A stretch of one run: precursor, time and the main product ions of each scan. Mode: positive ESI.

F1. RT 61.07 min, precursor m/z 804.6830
183.889 <42%>  372.031 <6%>  429.410 <26%>  548.438 <3%>  625.234 <10%>  642.403 <9%>  663.516 <15%>  681.773 <14%>
723.401 <24%>  732.683 <13%>  748.376 <13%>  761.619 <100%>  786.592 <17%>

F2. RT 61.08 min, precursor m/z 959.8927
603.399 <100%>  615.571 <41%>  651.629 <35%>  677.629 <72%>  706.592 <33%>  787.655 <35%>  841.558 <37%>  859.877 <40%>
896.983 <68%>  898.907 <36%>  938.392 <65%>  941.942 <87%>  942.709 <53%>  945.349 <50%>

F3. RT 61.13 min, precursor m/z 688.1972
149.045 <48%>  221.084 <36%>  223.080 <35%>  225.043 <29%>  227.039 <26%>  343.015 <59%>  344.016 <25%>  345.014 <29%>
357.067 <52%>  359.031 <31%>  360.028 <36%>  361.025 <100%>  362.026 <40%>  363.023 <41%>

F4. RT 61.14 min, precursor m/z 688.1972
151.194 <18%>  331.384 <26%>  367.114 <8%>  431.169 <39%>  433.139 <35%>  559.702 <9%>  562.441 <15%>  596.440 <9%>
634.449 <23%>  669.827 <100%>  670.894 <9%>

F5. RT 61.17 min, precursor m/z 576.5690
264.270 <4%>  280.269 <2%>  284.259 <4%>  292.267 <99%>  293.104 <2%>  310.285 <10%>  546.552 <16%>  558.559 <100%>

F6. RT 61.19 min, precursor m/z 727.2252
199.074 <17%>  280.166 <29%>  294.367 <44%>  308.327 <100%>  546.678 <90%>  555.821 <25%>  564.790 <47%>  628.562 <87%>
629.734 <25%>  655.825 <59%>  664.338 <16%>  668.325 <41%>  709.706 <19%>  711.678 <36%>

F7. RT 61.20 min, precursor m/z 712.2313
294.340 <25%>  299.271 <15%>  423.395 <15%>  429.092 <21%>  430.194 <18%>  440.288 <24%>  443.435 <18%>  519.385 <18%>
590.835 <15%>  615.722 <17%>  653.433 <18%>  655.587 <16%>  695.674 <100%>  696.656 <26%>

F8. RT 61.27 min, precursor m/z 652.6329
155.031 <17%>  157.083 <16%>  158.960 <13%>  169.085 <23%>  171.057 <17%>  173.110 <15%>  268.232 <13%>  311.323 <13%>
341.234 <85%>  342.351 <100%>  368.181 <19%>  594.612 <24%>  634.647 <75%>  635.563 <20%>

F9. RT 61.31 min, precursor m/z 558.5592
264.240 <28%>  265.306 <3%>  275.304 <1%>  284.296 <2%>  292.262 <53%>  293.327 <7%>  308.292 <3%>  312.336 <3%>
336.406 <3%>  558.552 <100%>

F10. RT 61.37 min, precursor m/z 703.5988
183.949 <15%>  195.051 <9%>  339.365 <13%>  340.317 <19%>  364.216 <37%>  365.230 <15%>  390.341 <17%>  391.265 <32%>
393.276 <14%>  447.380 <8%>  643.663 <15%>  658.173 <11%>  685.510 <100%>  686.511 <36%>

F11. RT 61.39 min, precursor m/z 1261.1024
501.363 <46%>  610.472 <56%>  611.899 <44%>  626.630 <77%>  634.890 <53%>  954.075 <38%>  1097.998 <38%>  1160.720 <47%>
1215.074 <53%>  1217.691 <53%>  1226.067 <39%>  1237.770 <57%>  1242.787 <100%>  1243.500 <39%>

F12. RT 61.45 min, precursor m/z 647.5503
203.100 <8%>  204.166 <10%>  269.267 <12%>  270.254 <14%>  287.258 <50%>  288.207 <57%>  289.217 <27%>  341.332 <31%>
342.276 <47%>  343.353 <28%>  361.437 <9%>  362.225 <17%>  363.352 <8%>  629.476 <100%>

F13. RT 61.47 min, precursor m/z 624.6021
224.180 <20%>  256.304 <27%>  303.037 <27%>  308.140 <12%>  310.264 <14%>  356.378 <13%>  387.903 <12%>  563.586 <14%>
568.367 <25%>  606.786 <100%>

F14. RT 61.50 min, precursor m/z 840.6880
92.017 <7%>  95.085 <10%>  120.966 <12%>  152.987 <9%>  184.073 <100%>  207.997 <54%>  266.726 <8%>  388.718 <7%>
590.124 <8%>  613.132 <10%>  655.568 <47%>  713.717 <8%>  822.888 <8%>

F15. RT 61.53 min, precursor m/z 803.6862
184.055 <100%>  185.039 <34%>  415.334 <4%>  587.749 <5%>  666.705 <5%>  667.614 <4%>  668.496 <42%>  670.576 <4%>
705.782 <6%>  717.623 <4%>  760.672 <16%>  767.805 <5%>  785.687 <19%>  786.727 <4%>

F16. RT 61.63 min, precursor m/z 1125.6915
499.280 <10%>  784.757 <5%>  787.845 <3%>  807.179 <3%>  898.953 <8%>  899.633 <17%>  955.513 <88%>  996.860 <3%>
1010.262 <5%>  1011.649 <100%>  1014.787 <3%>  1067.709 <27%>  1093.973 <2%>  1107.570 <3%>

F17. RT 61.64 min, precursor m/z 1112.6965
675.205 <7%>  731.268 <19%>  787.331 <60%>  843.392 <100%>  899.454 <53%>  955.517 <17%>

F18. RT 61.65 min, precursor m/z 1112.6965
899.507 <8%>  955.582 <44%>  1011.608 <100%>  1067.638 <72%>

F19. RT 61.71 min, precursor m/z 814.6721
184.088 <8%>  607.613 <6%>  629.574 <35%>  650.643 <21%>  651.600 <36%>  652.709 <100%>  653.632 <5%>  673.641 <33%>
674.652 <5%>  716.668 <10%>  755.320 <8%>  770.286 <5%>  771.591 <23%>  796.650 <35%>

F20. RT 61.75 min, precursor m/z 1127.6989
477.351 <12%>  517.401 <12%>  899.390 <17%>  901.403 <24%>  956.605 <45%>  957.675 <66%>  1011.856 <15%>  1012.869 <63%>
1013.753 <100%>  1067.673 <39%>  1068.830 <25%>  1069.729 <29%>  1109.298 <23%>  1110.076 <20%>

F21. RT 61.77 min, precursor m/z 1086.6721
446.165 <4%>  460.275 <4%>  477.291 <6%>  642.435 <3%>  748.629 <3%>  772.769 <4%>  804.663 <4%>  842.972 <4%>
998.622 <8%>  1012.666 <6%>  1013.829 <13%>  1068.855 <18%>  1069.752 <100%>  1070.623 <4%>

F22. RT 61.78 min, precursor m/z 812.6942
120.966 <15%>  146.980 <4%>  184.073 <46%>  185.076 <6%>  207.998 <100%>  284.294 <8%>  328.055 <3%>  418.854 <4%>
526.150 <3%>  605.548 <24%>  606.533 <3%>  624.630 <4%>  627.531 <10%>  632.630 <29%>

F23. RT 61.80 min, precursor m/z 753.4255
386.283 <9%>  414.394 <41%>  459.325 <5%>  611.476 <6%>  654.791 <13%>  692.824 <9%>  694.522 <53%>  709.597 <37%>
722.424 <8%>  723.648 <8%>  734.615 <34%>  735.667 <11%>  736.675 <100%>  737.900 <8%>

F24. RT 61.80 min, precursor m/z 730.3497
95.085 <3%>  97.101 <3%>  121.101 <3%>  135.117 <4%>  184.073 <6%>  265.249 <3%>  266.280 <2%>  294.315 <7%>
339.289 <100%>  367.320 <18%>  392.292 <17%>  730.352 <44%>

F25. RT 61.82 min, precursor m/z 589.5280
266.297 <8%>  267.285 <3%>  340.396 <2%>  432.435 <1%>  517.619 <1%>  518.435 <1%>  531.556 <1%>  560.620 <1%>
570.460 <1%>  571.687 <2%>  572.625 <3%>  573.564 <1%>  587.743 <1%>  589.535 <100%>

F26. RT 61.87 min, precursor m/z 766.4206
95.085 <3%>  109.101 <3%>  120.966 <4%>  164.008 <5%>  184.073 <13%>  185.077 <3%>  252.269 <9%>  264.268 <100%>
282.278 <12%>  328.177 <5%>  339.288 <7%>  588.606 <5%>  625.517 <11%>  668.471 <21%>

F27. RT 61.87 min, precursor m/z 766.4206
184.100 <31%>  425.473 <15%>  586.640 <24%>  588.779 <15%>  619.722 <69%>  620.692 <16%>  625.597 <20%>  641.666 <100%>
642.668 <55%>  668.489 <38%>  721.823 <16%>  723.346 <53%>  749.503 <29%>  757.524 <20%>

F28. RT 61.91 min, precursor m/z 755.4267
364.363 <26%>  392.393 <34%>  393.400 <37%>  613.740 <55%>  614.740 <47%>  657.623 <25%>  695.424 <96%>  696.673 <26%>
697.510 <39%>  711.472 <72%>  712.709 <17%>  736.595 <100%>  737.622 <99%>  738.565 <30%>

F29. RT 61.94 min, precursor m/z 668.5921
668.609 <100%>

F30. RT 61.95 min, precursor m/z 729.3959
93.859 <17%>  95.890 <15%>  112.017 <19%>  131.981 <16%>  214.841 <17%>  505.188 <16%>  572.269 <17%>  668.587 <100%>
669.590 <30%>

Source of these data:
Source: Mus musculus
Acquired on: LTQ Orbitrap Velos
Preparation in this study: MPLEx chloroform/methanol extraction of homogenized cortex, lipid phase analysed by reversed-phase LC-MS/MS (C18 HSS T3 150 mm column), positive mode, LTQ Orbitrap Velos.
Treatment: wild-type West Nile virus
Material: brain cortex
Time: 6 days
Method: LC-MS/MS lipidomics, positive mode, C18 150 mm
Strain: C57BL/6J
Extract: MPLEx chloroform/methanol, lipid phase
Project: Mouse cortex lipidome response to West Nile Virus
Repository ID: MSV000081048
